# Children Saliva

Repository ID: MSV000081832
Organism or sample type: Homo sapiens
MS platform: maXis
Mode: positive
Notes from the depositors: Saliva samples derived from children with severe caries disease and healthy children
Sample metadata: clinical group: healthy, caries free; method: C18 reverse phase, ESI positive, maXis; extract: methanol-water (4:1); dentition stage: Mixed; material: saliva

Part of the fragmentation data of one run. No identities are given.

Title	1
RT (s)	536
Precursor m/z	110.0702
Peak m/z | height
110.0689 | 1000
89.5071 | 205
//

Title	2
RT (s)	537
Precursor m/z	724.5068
Peak m/z | height
679.4450 | 1000
724.5043 | 728
623.3817 | 544
549.3074 | 362
680.4471 | 356
567.3205 | 334
493.2506 | 327
661.4343 | 186
686.1962 | 141
624.3823 | 139
//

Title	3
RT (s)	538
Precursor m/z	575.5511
Peak m/z | height
575.5496 | 1000
531.4083 | 521
573.5278 | 498
502.4652 | 302
306.1387 | 205
503.4696 | 198
110.0703 | 163
500.4326 | 163
391.2073 | 142
165.0885 | 127
//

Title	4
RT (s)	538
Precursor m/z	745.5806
Peak m/z | height
745.5832 | 1000
679.4493 | 613
224.9879 | 579
325.0736 | 488
339.0966 | 483
495.2713 | 478
703.4298 | 371
702.4227 | 366
240.9823 | 356
509.2965 | 356
//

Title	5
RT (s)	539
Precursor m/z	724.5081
Peak m/z | height
724.5052 | 1000
679.4512 | 814
680.4596 | 508
623.3773 | 326
661.4324 | 280
493.2490 | 259
624.3870 | 190
605.3665 | 186
511.2569 | 183
495.2582 | 153
//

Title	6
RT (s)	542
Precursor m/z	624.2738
Peak m/z | height
624.2728 | 1000
622.0261 | 690
371.1024 | 197
299.0601 | 179
305.0751 | 141
266.9975 | 135
568.2064 | 119
223.0665 | 103
361.1287 | 90
345.1643 | 74
//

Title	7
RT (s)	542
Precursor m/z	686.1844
Peak m/z | height
355.0686 | 1000
686.1797 | 469
281.0520 | 435
371.1037 | 415
299.0574 | 337
266.9987 | 326
223.0608 | 251
285.0097 | 197
429.0933 | 170
357.0643 | 169
//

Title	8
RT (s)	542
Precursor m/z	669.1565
Peak m/z | height
355.0693 | 1000
371.0988 | 733
356.0698 | 344
266.9965 | 267
299.0619 | 262
281.0497 | 220
429.0882 | 208
297.0784 | 178
223.0616 | 157
372.0989 | 142
//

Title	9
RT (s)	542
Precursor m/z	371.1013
Peak m/z | height
355.0693 | 1000
285.0104 | 352
371.1005 | 232
266.9961 | 208
356.0692 | 161
369.3481 | 142
357.0697 | 138
281.0504 | 113
111.1154 | 98
250.9652 | 77
//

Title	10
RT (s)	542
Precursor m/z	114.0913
Peak m/z | height
114.0915 | 1000
96.0818 | 57
//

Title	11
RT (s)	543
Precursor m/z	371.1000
Peak m/z | height
355.0713 | 1000
356.0675 | 427
285.0109 | 256
369.3416 | 150
250.9700 | 135
369.2954 | 132
281.0480 | 106
125.1332 | 105
194.1639 | 100
121.1024 | 94
//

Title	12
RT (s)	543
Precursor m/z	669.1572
Peak m/z | height
355.0690 | 1000
371.0995 | 823
356.0709 | 403
299.0624 | 317
372.1065 | 248
297.0828 | 239
223.0647 | 209
429.0837 | 191
207.0338 | 156
281.0520 | 155
//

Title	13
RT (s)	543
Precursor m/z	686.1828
Peak m/z | height
355.0671 | 1000
281.0501 | 644
371.1009 | 625
299.0571 | 487
223.0691 | 439
341.0189 | 368
686.1815 | 345
297.0786 | 291
266.9969 | 252
356.0657 | 201
//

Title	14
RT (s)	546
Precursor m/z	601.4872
Peak m/z | height
601.4859 | 1000
194.9947 | 299
178.9989 | 246
228.9993 | 208
599.4180 | 184
197.0089 | 177
180.9792 | 166
179.9973 | 158
164.9865 | 145
283.0801 | 145
//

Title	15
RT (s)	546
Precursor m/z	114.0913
Peak m/z | height
114.0897 | 1000
113.0674 | 123
113.0790 | 100
//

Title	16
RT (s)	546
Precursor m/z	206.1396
Peak m/z | height
206.1364 | 1000
153.0655 | 144
135.1160 | 89
163.0818 | 70
102.0607 | 59
123.0850 | 59
//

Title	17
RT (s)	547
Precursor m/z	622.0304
Peak m/z | height
622.0309 | 1000
539.9999 | 111
393.9630 | 81
477.9800 | 74
478.1451 | 56
255.9533 | 52
315.2083 | 52
619.4421 | 51
124.0871 | 50
618.4222 | 46
//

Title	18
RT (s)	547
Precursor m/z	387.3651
Peak m/z | height
387.3662 | 1000
385.3477 | 145
385.3003 | 130
151.0726 | 129
199.0756 | 127
369.3839 | 124
125.1310 | 102
341.2051 | 99
97.0980 | 98
256.2484 | 98
//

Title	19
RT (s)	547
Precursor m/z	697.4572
Peak m/z | height
193.1612 | 1000
697.4616 | 786
679.4567 | 661
623.3864 | 546
251.0501 | 456
695.4548 | 445
568.3336 | 406
567.3266 | 393
194.1643 | 345
511.2529 | 322
//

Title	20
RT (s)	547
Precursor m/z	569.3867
Peak m/z | height
569.3855 | 1000
566.5535 | 107
282.2776 | 85
567.5692 | 78
567.3488 | 63
549.5278 | 60
141.1356 | 49
300.3069 | 45
567.2914 | 45
132.1024 | 44
//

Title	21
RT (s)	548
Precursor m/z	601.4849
Peak m/z | height
601.4803 | 1000
531.4106 | 394
599.4361 | 336
197.0120 | 306
101.0703 | 248
532.4071 | 224
249.0777 | 213
179.0020 | 173
469.2909 | 163
267.0921 | 162
//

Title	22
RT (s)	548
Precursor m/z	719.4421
Peak m/z | height
719.4467 | 1000
717.4321 | 397
479.2628 | 134
480.2795 | 133
664.4431 | 124
341.0410 | 122
629.3345 | 119
701.4189 | 119
702.4273 | 116
172.1183 | 112
//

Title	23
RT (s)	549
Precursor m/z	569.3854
Peak m/z | height
569.3904 | 1000
567.4073 | 713
566.5695 | 368
310.3304 | 223
327.1995 | 198
313.1723 | 191
401.2043 | 187
193.1859 | 167
282.2804 | 166
381.1902 | 156
//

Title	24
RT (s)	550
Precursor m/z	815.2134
Peak m/z | height
355.0675 | 1000
356.0712 | 449
281.0488 | 355
299.0654 | 340
239.0970 | 290
357.0753 | 215
504.1067 | 157
285.0096 | 154
431.0971 | 153
221.0818 | 142
//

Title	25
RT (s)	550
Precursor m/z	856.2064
Peak m/z | height
856.2051 | 1000
358.0598 | 147
447.1119 | 137
374.0991 | 135
227.0358 | 123
357.0782 | 123
853.2488 | 111
247.1897 | 103
210.0386 | 101
285.0470 | 97
//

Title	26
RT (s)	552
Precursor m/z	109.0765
Peak m/z | height
109.0755 | 1000
109.0996 | 133
//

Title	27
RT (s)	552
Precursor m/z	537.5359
Peak m/z | height
282.2791 | 1000
537.5287 | 711
299.3020 | 341
281.2953 | 263
283.2784 | 176
293.2052 | 93
487.3276 | 72
441.4445 | 66
381.3256 | 64
535.3978 | 61
//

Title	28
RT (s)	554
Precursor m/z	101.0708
Peak m/z | height
101.0701 | 1000
100.0754 | 207
101.0010 | 94
101.5191 | 38
//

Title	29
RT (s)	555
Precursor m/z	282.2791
Peak m/z | height
107.0842 | 1000
98.1014 | 831
223.2054 | 764
265.2357 | 730
263.2674 | 708
254.1322 | 618
111.1144 | 315
//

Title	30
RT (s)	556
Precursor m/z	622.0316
Peak m/z | height
622.0267 | 1000
540.0173 | 142
411.9877 | 74
267.9387 | 72
477.9864 | 72
558.0039 | 65
393.9719 | 57
618.5651 | 56
197.2375 | 55
349.9583 | 52
//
